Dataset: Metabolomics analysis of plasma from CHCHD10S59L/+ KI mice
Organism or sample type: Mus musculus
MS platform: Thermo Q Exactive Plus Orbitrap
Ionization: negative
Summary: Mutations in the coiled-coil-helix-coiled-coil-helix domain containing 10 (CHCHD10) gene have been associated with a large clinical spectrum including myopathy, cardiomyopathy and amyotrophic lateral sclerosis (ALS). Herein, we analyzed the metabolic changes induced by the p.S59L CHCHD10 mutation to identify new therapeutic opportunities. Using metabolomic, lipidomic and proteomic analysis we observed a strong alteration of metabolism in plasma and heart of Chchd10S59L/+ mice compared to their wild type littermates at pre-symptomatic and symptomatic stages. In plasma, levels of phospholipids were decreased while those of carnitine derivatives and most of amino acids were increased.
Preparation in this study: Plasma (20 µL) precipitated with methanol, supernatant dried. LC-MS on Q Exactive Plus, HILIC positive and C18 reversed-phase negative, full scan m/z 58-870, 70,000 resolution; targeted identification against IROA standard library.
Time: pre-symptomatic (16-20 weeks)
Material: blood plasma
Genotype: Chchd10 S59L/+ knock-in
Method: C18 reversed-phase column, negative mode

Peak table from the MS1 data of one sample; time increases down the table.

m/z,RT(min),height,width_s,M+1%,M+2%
579.314,11.88,5.1e5,10,-,-
279.160,11.88,4.0e5,3,-,-
423.199,11.88,2.5e5,3,24,-
169.086,11.88,2.3e5,9,-,-
284.224,11.88,1.5e5,3,-,-
377.195,11.88,2.1e5,4,24,-
646.299,11.89,2.6e5,10,32,-
197.118,11.89,1.8e5,3,-,-
433.183,11.90,5.5e5,4,23,-
379.172,11.90,2.3e5,4,-,-
349.203,11.90,2.1e5,5,-,-
427.165,11.90,1.9e5,2,-,-
501.170,11.91,2.4e5,3,28,-
311.185,11.91,5.8e5,4,17,-
350.242,11.92,2.2e5,3,-,-
487.344,11.92,1.5e5,2,28,-
349.239,11.93,9.4e5,3,-,-
342.229,11.93,3.4e5,5,-,-
417.227,11.93,1.6e5,4,34,-
118.926,11.94,2.7e5,2,-,-
215.165,11.94,9.2e5,3,13,-
648.314,11.94,3.0e5,4,38,-
283.153,11.94,1.8e5,3,-,-
117.918,11.95,8.3e5,5,-,-
201.149,11.95,4.5e5,11,19,-
118.926,11.96,2.7e5,3,-,-
301.239,11.96,2.9e5,4,32,-
441.316,11.96,2.6e5,35,-,-
491.339,11.96,1.5e5,4,34,-
253.145,11.97,3.8e5,3,17,-
270.208,11.97,3.4e5,3,15,-
114.989,11.99,1.6e5,9,-,-
239.165,12.00,5.5e5,3,19,-
279.160,12.00,2.2e5,3,-,-
379.211,12.01,9.0e5,4,25,-
327.218,12.01,5.8e5,5,-,-
250.112,12.01,4.1e5,5,-,-
447.199,12.01,3.1e5,4,25,-
423.199,12.01,2.5e5,3,25,-
437.339,12.01,1.5e5,3,-,-
355.211,12.02,7.6e5,3,18,-
377.195,12.02,7.4e5,5,20,-
459.125,12.02,1.5e5,4,-,-
132.922,12.02,7.4e5,17,-,-
241.181,12.02,3.7e5,3,15,-
391.138,12.02,3.3e5,4,-,-
118.926,12.02,2.6e5,3,-,-
445.183,12.02,2.4e5,5,-,-
353.234,12.03,2.8e5,6,25,-
365.141,12.03,2.9e5,53,-,-
227.165,12.03,2.7e5,4,18,-
359.245,12.03,2.6e5,5,-,-
359.208,12.03,1.9e5,3,-,-
437.291,12.04,6.1e5,3,25,-
391.287,12.04,1.8e5,3,37,-
342.229,12.04,1.5e5,2,25,-
117.918,12.05,7.8e5,7,-,-
285.208,12.05,2.9e5,4,-,-
459.274,12.05,1.6e5,3,23,-
146.923,12.05,1.5e5,26,-,-
373.203,12.06,1.5e5,4,-,-
283.192,12.07,5.5e5,4,-,-
304.192,12.07,3.7e5,3,-,-
361.161,12.09,3.4e5,3,19,-
313.239,12.09,3.2e5,8,-,-
384.276,12.10,2.1e5,3,26,-
340.250,12.11,3.2e5,3,23,-
367.192,12.11,1.5e5,3,28,-
115.932,12.11,1.7e5,2,-,-
344.980,12.12,1.9e5,6,-,-
115.907,12.12,1.5e5,1,-,-
341.234,12.12,1.7e5,8,-,-
280.983,12.12,1.5e5,6,-,-
255.070,12.12,1.5e5,10,-,-
117.918,12.14,7.7e5,1,-,-
146.960,12.14,6.3e5,32,-,-
345.132,12.14,3.2e5,3,21,-
405.229,12.14,2.7e5,3,32,-
194.924,12.14,2.4e5,132,-,-
441.250,12.15,1.7e5,5,29,-
407.281,12.15,9.3e5,3,29,-
453.287,12.15,5.5e5,3,29,-
229.144,12.16,4.0e5,4,-,-
475.268,12.16,3.5e5,3,26,-
310.239,12.16,2.5e5,4,20,-
221.155,12.17,3.5e5,3,14,-
483.363,12.17,2.0e5,34,-,-
383.242,12.18,4.4e5,3,24,-
241.181,12.18,2.8e5,5,18,-
298.239,12.18,2.7e5,3,19,-
451.230,12.18,1.7e5,3,-,-
267.197,12.18,1.5e5,10,-,-
582.343,12.19,3.3e5,4,-,-
325.239,12.19,2.3e5,3,14,-
118.926,12.20,2.9e5,4,-,-
201.113,12.20,2.2e5,4,-,-
357.229,12.20,8.9e5,3,20,-
379.211,12.20,2.4e5,3,32,-
255.197,12.20,7.8e5,5,20,-
301.239,12.21,4.8e5,6,22,-
415.271,12.21,4.4e5,4,22,-
309.208,12.21,6.2e5,4,18,-
299.187,12.21,1.6e5,4,-,-
192.928,12.22,5.2e5,170,-,-
298.157,12.23,4.0e5,60,15,-
325.200,12.23,1.9e5,4,-,-
445.297,12.23,1.6e5,3,-,-
457.333,12.24,2.0e5,3,-,-
581.330,12.26,2.2e5,9,-,-
118.926,12.26,2.6e5,3,-,-
554.311,12.26,1.5e5,4,-,-
449.328,12.27,1.6e5,3,28,-
90.932,12.29,3.7e5,185,-,-
117.918,12.29,8.3e5,2,-,-
256.192,12.30,3.2e5,3,-,-
171.102,12.30,5.6e5,15,-,-
115.932,12.31,2.3e5,2,-,-
249.032,12.31,2.1e5,8,-,-
335.223,12.31,2.0e5,5,-,-
112.997,12.31,1.8e5,2,-,-
229.181,12.31,4.2e5,3,-,-
117.918,12.33,8.4e5,2,-,-
329.197,12.33,1.8e5,4,18,-
371.244,12.33,9.5e5,3,19,-
357.229,12.33,6.9e5,4,21,-
393.227,12.33,2.2e5,3,30,-
379.211,12.34,2.3e5,3,16,-
301.239,12.35,4.5e5,3,21,-
215.165,12.36,2.0e5,14,-,-
132.922,12.37,9.3e5,20,-,-
309.207,12.37,2.7e5,3,20,-
117.918,12.37,9.1e5,3,-,-
383.242,12.37,4.4e5,3,24,-
451.230,12.37,1.6e5,3,-,-
393.250,12.38,5.0e5,3,18,-
340.250,12.40,4.5e5,5,-,-
313.182,12.40,3.3e5,2,-,-
381.169,12.40,1.9e5,3,24,-
118.926,12.41,3.2e5,16,-,-
330.221,12.41,2.0e5,5,-,-
443.165,12.41,1.9e5,3,-,-
114.933,12.41,5.2e5,4,-,-
344.281,12.41,4.4e5,4,-,-
375.177,12.41,3.6e5,3,27,-
337.200,12.42,2.0e5,5,26,-
270.216,12.42,2.6e5,7,-,-
117.918,12.43,9.8e5,4,-,-
310.239,12.43,4.1e5,3,18,-
291.161,12.44,4.9e5,5,19,-
323.223,12.44,1.7e5,5,-,-
555.216,12.45,1.8e5,3,37,-
267.197,12.45,2.9e5,5,23,-
250.145,12.46,1.0e6,3,16,-
513.137,12.46,2.8e5,23,-,-
374.907,12.46,1.5e5,44,-,-
445.150,12.47,5.6e5,22,22,8
114.933,12.47,5.0e5,2,-,-
117.924,12.49,3.0e5,107,-,-
117.918,12.49,9.5e5,2,-,-
339.216,12.49,3.9e5,8,-,-
439.133,12.49,1.6e5,24,-,-
283.192,12.49,1.5e5,4,-,-
378.166,12.49,3.2e5,27,-,-
483.306,12.49,2.1e5,3,25,-
393.227,12.50,9.1e5,3,23,-
312.255,12.50,3.9e5,3,24,-
461.214,12.50,2.8e5,3,-,-
369.229,12.50,1.9e5,3,28,-
223.110,12.50,1.6e5,9,-,-
407.203,12.51,2.1e5,7,25,-
515.288,12.52,5.1e5,8,-,-
241.145,12.52,1.6e5,3,-,-
582.273,12.53,2.6e5,9,-,-
199.170,12.54,1.5e5,3,-,-
117.918,12.55,9.9e5,3,-,-
118.926,12.55,2.9e5,3,-,-
443.302,12.55,1.9e5,8,44,-
243.160,12.55,1.9e5,4,-,-
281.213,12.55,1.7e5,3,-,-
299.919,12.57,1.8e5,85,-,-
363.216,12.57,5.2e5,4,22,-
297.208,12.57,3.4e5,3,19,-
620.293,12.57,2.8e5,37,-,-
431.203,12.57,1.9e5,4,-,-
407.242,12.58,2.2e5,3,34,-
582.342,12.58,2.1e5,7,35,-
385.260,12.58,8.4e5,4,26,-
373.224,12.61,1.5e5,3,-,-
279.128,12.62,3.1e5,17,-,-
355.250,12.62,2.0e5,5,32,-
412.307,12.62,1.5e5,4,-,-
361.200,12.62,2.4e5,9,25,-
270.216,12.63,1.6e5,3,-,-
304.084,12.63,3.1e5,10,-,-
260.917,12.63,2.4e5,134,-,-
508.877,12.64,2.8e5,92,-,-
464.879,12.64,1.6e5,59,-,-
379.922,12.65,2.0e5,14,33,-
117.918,12.65,1.0e6,2,-,-
146.960,12.65,5.9e5,14,-,-
498.290,12.65,2.0e5,5,36,-
328.904,12.67,4.1e5,132,-,-
117.918,12.67,1.0e6,4,-,-
545.277,12.67,3.4e5,5,37,-
311.185,12.67,2.6e5,3,-,-
333.205,12.68,4.0e5,3,24,-
315.254,12.68,3.4e5,5,20,-
272.232,12.68,2.1e5,3,-,-
512.269,12.69,6.5e5,8,30,-
469.365,12.69,5.8e5,3,30,-
555.312,12.70,1.7e5,2,36,-
483.381,12.71,1.5e5,6,-,-
619.290,12.72,7.8e5,38,-,-
306.920,12.72,2.5e5,88,-,-
368.890,12.72,1.7e5,91,-,-
396.891,12.73,3.8e5,108,-,-
321.204,12.74,3.9e5,3,21,-
100.932,12.74,1.7e5,28,-,-
269.213,12.75,9.7e5,3,21,-
337.200,12.75,1.6e5,3,38,-
315.057,12.76,5.3e5,3,17,81
319.228,12.76,6.0e5,3,26,-
114.933,12.76,5.8e5,22,-,-
255.197,12.77,3.8e5,3,16,-
229.181,12.77,2.2e5,16,-,-
339.216,12.78,1.8e5,3,-,-
398.887,12.78,1.6e5,37,-,-
373.177,12.78,2.5e5,4,22,36
305.189,12.79,4.0e5,3,20,30
114.989,12.79,2.0e5,52,-,-
311.202,12.79,1.7e5,3,25,-
527.261,12.79,1.5e5,3,-,-
437.291,12.80,4.1e5,3,30,-
459.274,12.80,3.5e5,3,25,-
512.300,12.80,4.9e5,7,-,-
115.932,12.81,1.5e5,2,-,-
281.143,12.82,4.3e5,13,-,-
115.907,12.82,1.9e5,2,-,-
385.260,12.82,6.4e5,3,27,-
644.852,12.82,1.7e5,61,-,-
471.333,12.83,1.6e5,4,32,-
114.933,12.85,5.9e5,4,-,-
455.317,12.85,2.7e5,4,-,-
330.900,12.86,1.6e5,112,-,-
297.244,12.86,9.9e5,5,23,-
297.186,12.86,6.6e5,2,29,-
283.228,12.86,3.4e5,7,30,-
185.118,12.87,4.1e5,16,-,-
365.231,12.87,1.7e5,5,-,-
117.918,12.88,1.0e6,3,-,-
561.271,12.88,2.5e5,3,37,-
146.960,12.88,5.7e5,10,-,-
314.234,12.88,2.5e5,3,-,-
328.099,12.90,1.8e5,3,-,-
285.244,12.90,5.2e5,4,21,-
540.264,12.90,2.7e5,7,-,-
363.216,12.90,1.9e5,6,25,-
299.096,12.90,3.4e5,3,16,-
266.124,12.90,1.5e5,8,-,-
319.228,12.91,3.5e5,3,33,-
429.302,12.91,2.5e5,3,38,-
475.307,12.91,2.4e5,3,31,-
339.216,12.91,1.7e5,3,-,-
271.228,12.92,6.2e5,3,20,-
400.103,12.92,1.5e5,9,-,-
117.918,12.92,1.0e6,2,-,-
337.200,12.93,1.7e5,4,-,-
269.213,12.93,7.9e5,3,20,-
332.115,12.93,4.3e5,8,-,-
114.933,12.94,6.1e5,3,-,-
556.326,12.94,3.8e5,5,30,-
243.947,12.94,1.9e5,107,-,-
586.316,12.95,3.4e5,6,-,-
483.381,12.95,3.4e5,5,31,-
399.276,12.95,5.0e5,3,27,-
355.207,12.95,1.8e5,21,-,-
569.328,12.95,1.5e5,4,31,-
372.902,12.96,3.3e5,110,-,-
321.148,12.97,5.8e5,13,-,-
385.260,12.97,2.8e5,4,37,-
595.290,12.97,1.8e5,26,-,-
100.932,12.97,1.7e5,5,-,-
114.989,12.97,1.7e5,4,-,-
562.316,12.98,2.0e5,7,42,-
249.964,12.98,2.4e5,90,-,-
279.164,13.00,3.1e5,24,-,-
557.163,13.00,1.9e5,19,27,-
422.192,13.00,2.2e5,26,-,-
293.213,13.00,1.5e5,3,-,-
104.953,13.02,2.7e5,45,-,-
421.188,13.03,9.7e5,28,-,-
489.176,13.03,3.1e5,28,-,-
100.925,13.03,3.6e5,118,-,-
311.935,13.03,1.5e5,82,-,-
114.989,13.03,1.9e5,6,-,-
323.107,13.03,1.5e5,12,-,-
146.960,13.04,6.3e5,41,-,-
284.224,13.06,3.4e5,3,18,-
325.200,13.06,2.0e5,4,-,-
355.197,13.07,3.6e5,28,-,-
674.291,13.08,1.5e5,7,-,-
335.221,13.09,6.8e5,3,21,-
606.304,13.09,3.1e5,9,-,-
403.208,13.09,2.2e5,3,30,-
342.873,13.09,2.2e5,53,-,-
132.981,13.09,1.5e5,39,-,-
576.865,13.10,2.5e5,71,-,-
365.231,13.10,1.5e5,6,-,-
297.244,13.11,1.0e6,6,21,-
102.956,13.11,6.6e5,64,-,-
452.924,13.11,9.7e5,101,-,-
271.228,13.11,3.3e5,4,-,-
650.869,13.11,3.2e5,84,14,-
238.932,13.11,2.7e5,108,-,-
115.907,13.12,2.6e5,3,-,-
279.128,13.12,1.6e5,8,-,-
114.989,13.13,1.9e5,7,-,-
632.319,13.14,3.6e5,6,-,-
440.890,13.14,3.6e5,109,-,-
100.925,13.15,4.3e5,7,-,-
700.307,13.15,1.7e5,7,-,-
561.271,13.15,1.6e5,3,52,-
100.932,13.15,2.0e5,13,-,-
565.335,13.15,7.5e5,6,15,-
421.258,13.16,3.5e5,3,24,-
588.332,13.17,3.8e5,6,-,-
337.200,13.17,3.2e5,3,20,-
283.228,13.19,1.8e5,6,-,-
274.886,13.19,1.4e5,22,-,-
243.197,13.19,4.1e5,17,-,-
304.914,13.19,5.1e5,157,-,-
367.247,13.20,2.1e5,7,28,-
184.915,13.21,4.2e5,66,-,-
476.279,13.21,1.8e5,5,35,-
526.316,13.22,5.4e5,8,-,-
524.279,13.22,1.6e5,4,52,-
401.208,13.22,1.9e5,4,-,-
500.279,13.22,1.8e5,3,37,-
333.221,13.23,6.3e5,6,22,-
413.291,13.23,4.8e5,4,24,-
457.333,13.24,3.4e5,3,42,-
193.090,13.24,2.4e5,9,-,-
407.281,13.24,7.5e5,3,29,6
443.350,13.24,3.4e5,4,-,-
317.952,13.24,2.1e5,86,-,-
527.319,13.24,1.7e5,6,-,-
249.150,13.24,1.6e5,5,-,-
295.228,13.25,2.8e5,4,24,-
342.171,13.25,2.8e5,3,28,-
294.954,13.25,2.7e5,112,-,-
724.874,13.26,1.7e5,5,-,-
446.907,13.27,1.0e6,101,-,-
465.214,13.27,4.9e5,24,21,-
713.409,13.27,1.7e5,4,-,-
698.390,13.27,3.0e5,4,-,-
786.844,13.27,1.6e5,5,-,-
401.255,13.27,1.6e5,4,25,-
520.911,13.27,6.3e5,94,-,-
588.899,13.27,4.6e5,60,-,-
399.222,13.28,1.9e5,16,24,-
582.882,13.29,5.3e5,94,-,-
718.857,13.29,2.1e5,27,-,-
444.973,13.29,1.7e5,5,-,-
656.886,13.29,2.3e5,26,-,-
533.202,13.30,1.6e5,14,-,-
358.260,13.30,1.4e5,3,34,-
145.050,13.30,5.7e5,2,-,-
712.406,13.30,4.6e5,6,-,-
351.203,13.30,4.1e5,2,19,-
313.112,13.31,1.5e5,3,-,-
100.925,13.32,4.3e5,12,-,-
145.050,13.32,6.8e5,3,7,-
325.170,13.33,1.7e5,10,-,-
724.307,13.34,2.8e5,5,27,-
209.085,13.34,2.5e5,10,-,-
701.310,13.35,3.9e5,8,32,-
656.319,13.35,5.2e5,7,38,-
694.290,13.35,2.8e5,8,-,-
519.252,13.35,2.4e5,3,-,-
636.262,13.35,2.2e5,6,53,-
836.282,13.35,2.5e5,7,-,-
680.319,13.35,2.1e5,6,53,-
437.291,13.36,6.4e5,3,31,-
415.271,13.36,4.8e5,3,22,-
504.309,13.36,3.3e5,7,36,-
650.278,13.37,2.1e5,8,-,-
762.278,13.37,2.0e5,7,40,-
768.294,13.37,5.6e5,7,35,-
554.303,13.37,3.1e5,9,-,-
387.157,13.40,1.7e5,3,-,-
480.310,13.40,1.6e5,7,-,-
509.241,13.41,2.3e5,19,-,-
626.277,13.42,1.5e5,4,-,-
612.262,13.42,1.5e5,4,-,-
677.310,13.42,1.9e5,7,-,-
542.337,13.43,4.8e5,7,-,-
115.933,13.43,2.5e5,2,-,-
738.421,13.43,2.3e5,6,66,-
283.228,13.43,1.5e5,6,-,-
115.907,13.44,3.1e5,1,-,-
